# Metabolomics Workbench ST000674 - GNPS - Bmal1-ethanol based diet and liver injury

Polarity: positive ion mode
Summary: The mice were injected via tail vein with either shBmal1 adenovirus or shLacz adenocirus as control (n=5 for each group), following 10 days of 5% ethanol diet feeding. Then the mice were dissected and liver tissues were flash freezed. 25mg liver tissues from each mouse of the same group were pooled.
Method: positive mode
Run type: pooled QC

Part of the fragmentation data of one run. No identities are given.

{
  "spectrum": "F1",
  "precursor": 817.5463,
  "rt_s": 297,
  "msms": [[817.5463, 1000], [800.5212, 192], [744.4579, 154], [688.3974, 292], [632.3339, 125], [582.3516, 83], [576.2706, 43], [526.2899, 92], [470.2288, 117], [364.1892, 44], [346.1710, 12], [308.1248, 21], [235.1671, 13], [219.1738, 277], [184.0747, 13], [179.1066, 161], [163.1121, 49]]
}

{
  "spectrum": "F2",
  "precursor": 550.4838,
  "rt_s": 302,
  "msms": [[550.4843, 1000], [532.2792, 59], [515.4554, 117], [515.4362, 29], [494.2547, 172], [490.2714, 86], [490.2542, 29], [382.1389, 76], [165.0927, 116], [132.1454, 44], [132.1382, 81], [88.1136, 682]]
}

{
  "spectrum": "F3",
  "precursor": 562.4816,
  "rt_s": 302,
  "msms": [[484.3065, 450], [100.1141, 1000], [88.1154, 192]]
}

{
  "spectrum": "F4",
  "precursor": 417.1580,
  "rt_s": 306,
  "msms": [[417.1611, 1000], [361.1048, 272], [335.1797, 141], [305.0296, 54], [294.8733, 18], [271.1996, 51], [229.0007, 93], [223.0515, 92]]
}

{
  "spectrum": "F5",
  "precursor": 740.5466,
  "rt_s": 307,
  "msms": [[740.5455, 1000], [722.5102, 494], [704.4845, 16], [681.5379, 16], [681.4724, 94], [681.4393, 27], [680.4955, 19], [581.4793, 32], [557.4846, 48], [556.4580, 18], [364.2617, 103], [359.2613, 107], [279.2732, 20], [267.2091, 22], [266.2834, 19], [184.0737, 16], [88.1137, 63]]
}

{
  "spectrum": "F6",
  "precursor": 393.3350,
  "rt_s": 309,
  "msms": [[393.3334, 1000], [375.3709, 22], [375.2360, 19], [363.2527, 9], [348.3293, 7], [325.2940, 9], [281.1623, 43], [280.1585, 37], [262.1530, 10], [209.0875, 7], [169.0374, 23], [168.0332, 23], [167.0381, 24], [151.0282, 150], [150.0264, 218], [149.0237, 214], [121.0313, 8], [71.0883, 15]]
}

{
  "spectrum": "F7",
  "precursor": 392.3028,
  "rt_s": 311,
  "msms": [[280.1616, 52], [279.1588, 44], [168.0377, 68], [167.0335, 118], [150.0265, 510], [149.0236, 1000], [71.0867, 38]]
}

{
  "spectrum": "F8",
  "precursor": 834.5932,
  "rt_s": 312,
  "msms": [[834.5869, 1000], [816.5803, 518], [775.5011, 116], [651.4980, 46], [510.4906, 42], [492.4787, 259], [474.4658, 38], [264.2654, 22], [236.2367, 48], [184.0728, 55]]
}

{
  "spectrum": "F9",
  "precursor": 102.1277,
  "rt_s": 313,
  "msms": [[102.1297, 1000], [74.0982, 67], [60.0854, 157], [60.0485, 791], [58.0686, 81]]
}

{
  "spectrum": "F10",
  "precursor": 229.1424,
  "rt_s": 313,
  "msms": [[169.0991, 1000], [157.0982, 482], [127.9546, 580], [85.0398, 118], [55.0612, 143]]
}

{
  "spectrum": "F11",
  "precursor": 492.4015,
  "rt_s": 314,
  "msms": [[492.3973, 1000], [475.3002, 649], [475.1858, 43], [447.3352, 83], [433.2759, 41], [419.2505, 40], [419.2379, 296], [363.1688, 388], [307.1058, 205], [251.0528, 47], [251.0361, 31], [149.0186, 24], [123.0860, 44], [102.1284, 520], [101.1209, 20], [101.1110, 20], [101.0691, 30], [59.0764, 38], [59.0659, 87]]
}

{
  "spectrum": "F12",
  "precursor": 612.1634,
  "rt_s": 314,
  "msms": [[612.1603, 750], [595.1335, 234], [373.0901, 41], [371.0988, 53], [355.0704, 799], [299.0652, 131], [297.0818, 580], [281.0510, 1000], [267.0003, 121], [223.0621, 418], [207.0354, 106]]
}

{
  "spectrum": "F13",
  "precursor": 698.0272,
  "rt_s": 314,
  "msms": [[639.4553, 721], [638.4512, 1000], [515.4627, 435], [514.4587, 752]]
}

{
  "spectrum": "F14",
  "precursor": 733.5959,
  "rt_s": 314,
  "msms": [[733.5917, 194], [675.5446, 1000], [184.0732, 346]]
}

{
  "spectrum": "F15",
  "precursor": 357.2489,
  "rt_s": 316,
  "msms": [[357.2484, 1000], [348.2506, 251], [252.1488, 86], [236.2355, 207], [162.9444, 332], [136.9336, 126]]
}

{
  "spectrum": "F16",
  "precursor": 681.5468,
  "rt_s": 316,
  "msms": [[681.5499, 1000], [622.4782, 352], [622.3395, 28], [621.3425, 17], [621.3151, 11], [498.4870, 162], [492.4842, 16], [468.4754, 48]]
}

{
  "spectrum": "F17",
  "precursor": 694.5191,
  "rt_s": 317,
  "msms": [[694.5184, 1000], [692.3097, 32], [664.9789, 177], [654.4010, 44], [624.3723, 17], [621.3535, 126], [579.5375, 452], [493.4734, 17], [492.4704, 91], [474.4652, 63], [448.7853, 15], [415.1863, 14], [280.2625, 31], [220.1815, 15], [219.1741, 94], [184.0726, 15], [74.0984, 43]]
}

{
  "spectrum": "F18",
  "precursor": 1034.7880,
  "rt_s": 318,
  "msms": [[1034.7825, 445], [698.5292, 201], [697.5215, 1000], [644.3292, 287], [643.3635, 39], [643.3381, 84], [643.3159, 90], [641.5068, 64], [638.4490, 199], [621.3483, 38], [514.4536, 35]]
}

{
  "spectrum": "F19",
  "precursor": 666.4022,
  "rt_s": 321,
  "msms": [[666.4030, 148], [649.3334, 43], [621.3456, 1000], [415.1803, 43]]
}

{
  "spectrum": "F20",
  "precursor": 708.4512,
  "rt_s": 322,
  "msms": [[708.4427, 1000], [691.3701, 22], [649.4995, 131], [648.4931, 12], [648.4751, 9], [621.3443, 139], [525.5028, 90], [524.5106, 8], [501.4767, 5], [500.4753, 14], [495.4926, 27], [184.0711, 11], [88.1136, 117]]
}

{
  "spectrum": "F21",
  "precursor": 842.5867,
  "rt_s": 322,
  "msms": [[842.5889, 1000], [839.9835, 10], [824.5697, 71], [808.5601, 20], [784.5794, 257], [783.4703, 15], [782.6052, 25], [782.5612, 101], [782.4829, 35], [766.6045, 57], [766.5782, 192], [725.5690, 15], [724.5475, 39], [723.5259, 43], [721.0451, 34], [664.4662, 14], [659.5009, 14], [659.4620, 23], [622.4200, 18], [540.4681, 60], [340.2889, 17], [184.0724, 149]]
}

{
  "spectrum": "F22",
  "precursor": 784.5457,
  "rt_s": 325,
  "msms": [[766.5717, 1000], [724.5463, 59], [625.5158, 66], [184.0732, 317]]
}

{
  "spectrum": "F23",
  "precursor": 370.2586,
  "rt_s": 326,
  "msms": [[370.2561, 1000], [361.2522, 209], [353.3439, 168], [294.2205, 51], [262.2562, 176], [222.0168, 45], [162.9470, 392], [118.9203, 220], [105.0680, 46], [86.0939, 28], [81.0673, 27]]
}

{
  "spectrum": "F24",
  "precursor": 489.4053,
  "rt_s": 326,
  "msms": [[489.4024, 1000], [431.3549, 61], [59.0629, 198]]
}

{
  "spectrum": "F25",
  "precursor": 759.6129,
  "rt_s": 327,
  "msms": [[701.5588, 1000], [699.5276, 31], [184.0736, 410]]
}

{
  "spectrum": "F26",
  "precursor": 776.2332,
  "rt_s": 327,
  "msms": [[776.2328, 1000], [741.1960, 156], [725.1748, 16], [519.1372, 49], [503.1060, 152], [445.1194, 242], [429.0881, 221], [415.0377, 29], [389.1121, 31], [371.1015, 403], [355.0697, 412], [341.0164, 182], [297.0835, 60], [281.0507, 198], [266.9998, 61], [223.0636, 62], [221.0832, 13], [207.0306, 22], [147.0678, 14]]
}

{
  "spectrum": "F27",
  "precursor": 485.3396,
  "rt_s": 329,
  "msms": [[467.3529, 1000], [59.0621, 125]]
}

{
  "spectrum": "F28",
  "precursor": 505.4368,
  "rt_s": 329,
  "msms": [[505.4395, 1000], [488.3550, 24], [470.3585, 23], [447.3926, 57], [219.1732, 24], [166.0924, 14], [165.0925, 21], [115.0899, 23], [59.0633, 465]]
}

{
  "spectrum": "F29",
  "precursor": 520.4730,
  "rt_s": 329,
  "msms": [[503.3095, 445], [503.2893, 231], [184.0728, 628], [177.1152, 548], [133.0989, 178], [89.0595, 218], [88.1148, 290], [74.0986, 1000]]
}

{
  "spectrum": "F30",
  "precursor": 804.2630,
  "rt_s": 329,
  "msms": [[804.2639, 1000], [786.6001, 22], [786.5715, 26], [785.5783, 9], [774.0262, 26], [773.0346, 60], [772.9899, 9], [723.5295, 33], [665.4759, 32], [540.4730, 14], [371.1026, 6], [306.9999, 16], [220.1737, 9], [219.1700, 18], [184.0730, 87]]
}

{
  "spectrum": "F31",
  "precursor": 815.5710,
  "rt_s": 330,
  "msms": [[815.5620, 1000], [798.5656, 14], [798.5318, 66], [797.6265, 23], [797.5919, 23], [756.5032, 13], [755.4728, 34], [742.4665, 35], [728.5077, 26], [724.5486, 42], [723.5333, 17], [723.5115, 22], [626.5355, 16], [626.5087, 16], [609.2590, 12], [564.3218, 17], [524.2827, 17], [519.2696, 22], [362.1727, 12], [233.1903, 185], [219.1751, 362], [184.0710, 36]]
}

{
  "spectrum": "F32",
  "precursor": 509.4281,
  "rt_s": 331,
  "msms": [[509.4293, 1000], [492.2965, 15], [491.4685, 22], [451.3791, 247], [450.3609, 28], [446.3741, 28], [409.3499, 33], [409.3322, 42], [391.3181, 46], [373.2990, 57], [355.3015, 25], [335.2606, 18], [293.2161, 23], [265.1787, 16], [201.1300, 19], [191.1075, 18], [165.0914, 32], [118.1214, 32], [59.0633, 300]]
}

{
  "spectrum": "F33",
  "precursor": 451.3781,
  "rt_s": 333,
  "msms": [[451.3777, 1000], [409.3400, 59], [409.3236, 207], [391.3244, 205], [373.3134, 125], [335.2766, 69], [321.2378, 68], [307.2249, 60], [303.2339, 59], [293.2111, 117], [275.1978, 101], [265.1799, 111], [247.1678, 107], [233.1586, 93], [191.1493, 63], [191.1122, 63], [179.1045, 61], [177.0901, 193], [165.0895, 218], [163.0749, 82], [151.0707, 112], [57.0779, 104]]
}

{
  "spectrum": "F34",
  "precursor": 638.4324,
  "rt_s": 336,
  "msms": [[638.4310, 1000], [621.3114, 374], [565.2539, 60], [509.1859, 88], [453.1324, 16], [335.1820, 26], [271.2045, 16], [88.1136, 211]]
}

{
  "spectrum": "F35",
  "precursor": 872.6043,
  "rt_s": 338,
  "msms": [[872.6157, 1000], [854.6098, 5], [813.5037, 103], [812.4622, 5], [806.4976, 11], [784.5638, 13], [784.5170, 6], [689.5123, 37], [558.2975, 7], [219.1730, 13], [89.1165, 15], [88.1132, 101], [88.0777, 8]]
}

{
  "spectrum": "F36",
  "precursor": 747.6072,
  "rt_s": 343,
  "msms": [[747.6027, 1000], [729.6057, 20], [729.5715, 13], [711.5389, 13], [689.5624, 303], [569.4554, 11], [465.3396, 29], [184.0735, 343]]
}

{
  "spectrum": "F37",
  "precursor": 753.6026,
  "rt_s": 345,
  "msms": [[694.4506, 1000], [693.4452, 98], [570.4593, 774], [569.4544, 131], [548.4761, 182], [184.0729, 158], [146.9824, 100]]
}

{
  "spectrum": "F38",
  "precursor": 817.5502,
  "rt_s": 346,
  "msms": [[817.5474, 1000], [800.5245, 38], [799.5565, 27], [759.5828, 15], [759.5425, 15], [744.4570, 91], [730.5825, 15], [730.5381, 438], [728.1964, 13], [688.4250, 15], [688.3932, 69], [632.3384, 57], [576.2805, 39], [553.3983, 18], [526.2904, 28], [470.2299, 31], [235.1689, 24], [219.1745, 385], [184.0734, 69], [179.1081, 59]]
}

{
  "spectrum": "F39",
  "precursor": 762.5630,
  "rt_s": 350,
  "msms": [[762.5590, 1000], [704.5881, 55], [704.5641, 7], [704.5342, 41], [621.4883, 232], [615.1779, 9], [577.5240, 46], [573.4883, 20], [185.0747, 15], [184.0740, 163]]
}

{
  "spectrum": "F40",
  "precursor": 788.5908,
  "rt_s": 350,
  "msms": [[788.5920, 427], [730.5385, 1000], [184.0736, 155]]
}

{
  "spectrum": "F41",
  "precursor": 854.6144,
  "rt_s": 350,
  "msms": [[836.6174, 880], [819.5737, 56], [795.4888, 77], [671.4907, 69], [184.0732, 1000]]
}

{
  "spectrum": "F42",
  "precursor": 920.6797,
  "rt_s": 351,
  "msms": [[920.6788, 1000], [862.6306, 45], [844.6136, 156], [799.5195, 11], [771.5154, 5], [682.5602, 7], [553.3450, 7], [538.5218, 31], [520.5097, 138], [502.4987, 11], [470.3716, 5], [264.2693, 18], [59.0636, 8]]
}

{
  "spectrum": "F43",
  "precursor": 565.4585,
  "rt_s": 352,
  "msms": [[550.4194, 406], [550.3971, 44], [548.4083, 639], [505.4590, 63], [489.3950, 1000], [487.4182, 62], [446.3722, 59], [429.3802, 77], [429.3584, 58], [380.2216, 73], [379.2143, 55], [361.1991, 124], [289.1880, 95], [286.1373, 63], [284.1215, 63], [211.0265, 93], [194.0187, 78], [193.0193, 225], [122.0029, 77], [120.9971, 197], [59.0726, 63], [59.0633, 387]]
}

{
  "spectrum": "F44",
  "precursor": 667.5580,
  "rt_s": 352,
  "msms": [[667.5648, 1000], [650.3904, 26], [622.5186, 25], [622.3116, 265], [607.3237, 37], [543.4791, 71], [413.2500, 21], [370.3637, 132], [369.3516, 190], [59.0701, 30], [59.0630, 131]]
}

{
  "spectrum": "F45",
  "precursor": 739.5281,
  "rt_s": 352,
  "msms": [[726.5638, 148], [725.5649, 135], [680.4939, 546], [598.4894, 1000], [597.4751, 66], [569.4545, 81], [556.5067, 903], [542.4883, 47], [311.2570, 105], [184.0742, 86], [146.9821, 45]]
}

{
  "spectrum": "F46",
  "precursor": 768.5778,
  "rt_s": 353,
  "msms": [[758.5732, 63], [757.5574, 112], [756.5597, 35], [750.5453, 1000], [709.5133, 80], [709.4479, 41], [709.4125, 133], [627.5281, 38], [625.5188, 163], [609.5150, 93], [585.5007, 34], [585.4849, 68], [439.2275, 47], [392.3047, 75], [392.2912, 124], [359.2569, 285], [184.0732, 880]]
}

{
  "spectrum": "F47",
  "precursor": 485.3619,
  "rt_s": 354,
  "msms": [[467.3495, 1000], [467.3196, 68], [219.0610, 370], [59.0633, 180]]
}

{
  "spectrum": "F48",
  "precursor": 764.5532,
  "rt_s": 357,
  "msms": [[743.4600, 60], [734.5504, 53], [726.5613, 153], [725.5570, 223], [725.5228, 38], [706.5894, 177], [667.4797, 47], [666.4872, 82], [623.5037, 1000], [619.4835, 30], [617.1718, 40], [579.5300, 61], [337.2747, 101], [184.0750, 166]]
}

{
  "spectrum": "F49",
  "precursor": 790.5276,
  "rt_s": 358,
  "msms": [[782.5605, 48], [781.5564, 72], [756.5554, 39], [732.5350, 54], [731.4528, 89], [703.5782, 693], [649.5120, 185], [647.5082, 51], [605.5310, 42], [404.3914, 358], [386.3725, 39], [369.3520, 1000], [184.0725, 436]]
}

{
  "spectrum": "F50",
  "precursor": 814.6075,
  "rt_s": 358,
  "msms": [[814.6085, 279], [796.6188, 68], [756.5534, 1000], [184.0735, 160]]
}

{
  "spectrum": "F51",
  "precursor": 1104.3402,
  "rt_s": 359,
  "msms": [[1104.3339, 614], [802.5439, 97], [802.5110, 44], [781.5541, 38], [780.5505, 206], [779.5734, 38], [779.5391, 38], [778.5226, 38], [727.5703, 130], [726.5581, 393], [725.5615, 1000], [704.5883, 116], [704.5623, 41], [703.5764, 818], [667.4834, 44], [666.4874, 184], [666.4650, 44], [542.5157, 32], [542.4796, 32], [184.0723, 127]]
}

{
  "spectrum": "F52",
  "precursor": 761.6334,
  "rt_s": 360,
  "msms": [[703.5744, 1000], [184.0737, 280]]
}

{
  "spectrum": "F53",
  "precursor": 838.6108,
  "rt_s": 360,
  "msms": [[838.6094, 283], [820.6215, 52], [780.5538, 1000], [184.0740, 116]]
}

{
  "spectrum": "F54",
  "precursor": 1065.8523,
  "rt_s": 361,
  "msms": [[726.5545, 102], [725.5525, 632], [714.5408, 34], [704.5760, 104], [703.5749, 1000], [666.4966, 34], [666.4744, 68], [542.4927, 42], [184.0751, 159]]
}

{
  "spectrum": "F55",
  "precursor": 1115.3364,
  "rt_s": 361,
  "msms": [[1115.3319, 752], [802.5335, 270], [726.5619, 115], [725.5560, 1000], [666.4849, 199], [619.4728, 43], [542.4918, 65]]
}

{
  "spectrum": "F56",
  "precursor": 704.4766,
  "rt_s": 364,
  "msms": [[686.5678, 51], [185.0767, 231], [184.0735, 1000], [125.0005, 32]]
}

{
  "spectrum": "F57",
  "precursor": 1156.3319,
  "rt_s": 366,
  "msms": [[1156.3364, 1000], [806.5782, 48], [805.5581, 221], [804.5502, 452], [802.5430, 21], [784.5784, 18], [783.5887, 20], [782.5789, 34], [779.5328, 19], [778.5291, 41], [751.5754, 55], [746.4910, 18], [745.4807, 58], [727.5647, 44], [726.5629, 307], [725.5604, 558], [703.5786, 37], [667.4877, 49], [666.4830, 93], [622.4901, 18], [621.4871, 39], [542.4904, 22]]
}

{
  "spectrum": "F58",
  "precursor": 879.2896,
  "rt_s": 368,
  "msms": [[879.2787, 1000], [862.3621, 50], [861.6141, 13], [827.0692, 49], [806.5796, 12], [781.6343, 36], [184.0737, 10]]
}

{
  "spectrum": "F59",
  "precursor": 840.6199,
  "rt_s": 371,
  "msms": [[840.6235, 217], [782.5709, 1000], [184.0736, 110]]
}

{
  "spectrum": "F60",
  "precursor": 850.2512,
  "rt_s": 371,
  "msms": [[850.2525, 1000], [815.2212, 129], [782.5778, 15], [768.5200, 17], [752.5756, 12], [751.5782, 12], [577.5331, 20], [577.1190, 16], [519.1375, 37], [503.1108, 70], [445.1218, 149], [429.0909, 142], [415.0397, 19], [389.1149, 22], [371.1013, 272], [355.0703, 376], [341.0197, 101], [297.0824, 30], [281.0501, 84], [267.0014, 56], [223.0631, 39], [221.0849, 17]]
}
